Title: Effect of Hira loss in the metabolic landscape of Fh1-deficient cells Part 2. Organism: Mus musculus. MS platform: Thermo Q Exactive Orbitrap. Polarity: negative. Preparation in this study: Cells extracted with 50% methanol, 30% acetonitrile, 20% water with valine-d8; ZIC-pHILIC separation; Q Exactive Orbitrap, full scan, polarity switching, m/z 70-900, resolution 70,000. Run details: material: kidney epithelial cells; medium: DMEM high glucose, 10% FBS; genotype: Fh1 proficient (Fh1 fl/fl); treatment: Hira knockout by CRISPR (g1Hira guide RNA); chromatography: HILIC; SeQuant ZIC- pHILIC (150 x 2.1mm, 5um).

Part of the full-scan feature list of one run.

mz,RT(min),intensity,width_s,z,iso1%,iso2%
124.018,9.66,2.1e5,19,-,-,-
286.060,9.66,1.7e5,12,-,-,-
223.134,9.66,1.1e5,46,-,-,-
136.040,9.66,1.1e5,5,-,-,-
229.072,9.66,9.1e4,31,-,-,-
227.072,9.66,8.3e4,35,-,-,-
185.045,9.66,7.3e4,44,-,-,-
115.079,9.66,6.5e4,30,-,-,-
87.009,9.68,7.5e5,124,-,-,-
125.004,9.68,6.4e5,14,-,-,-
112.052,9.68,6.1e5,162,-,-,-
245.114,9.68,4.5e5,14,-,-,-
123.971,9.68,1.7e5,16,-,-,-
127.007,9.68,1.6e5,17,-,-,-
227.093,9.68,1.6e5,31,-,-,-
199.098,9.68,1.4e5,19,-,-,-
327.098,9.68,1.2e5,5,-,-,-
85.004,9.68,8.8e4,10,-,-,-
85.030,9.70,6.5e5,34,-,-,-
184.061,9.70,4.5e5,75,-,-,-
506.125,9.70,3.8e5,11,-,-,-
123.994,9.70,3.4e5,15,-,-,-
124.020,9.70,2.1e5,15,-,-,-
124.046,9.70,2.1e5,9,-,-,-
124.016,9.70,2.0e5,17,-,-,-
125.013,9.70,1.9e5,11,-,-,-
170.082,9.70,1.6e5,5,-,-,-
762.210,9.70,1.6e5,5,-,-,-
636.177,9.70,1.5e5,7,-,-,-
124.122,9.70,1.2e5,15,-,-,-
528.107,9.70,9.9e4,7,-,-,-
592.198,9.70,9.5e4,19,-,-,-
139.023,9.70,9.1e4,45,-,-,-
306.086,9.70,8.3e4,20,-,-,-
286.138,9.70,8.2e4,33,-,-,-
194.059,9.70,8.2e4,17,-,-,-
307.213,9.70,7.7e4,20,-,-,-
310.126,9.72,9.3e5,11,1,14,-
279.077,9.72,8.2e5,14,-,-,-
268.104,9.72,4.4e5,9,-,-,-
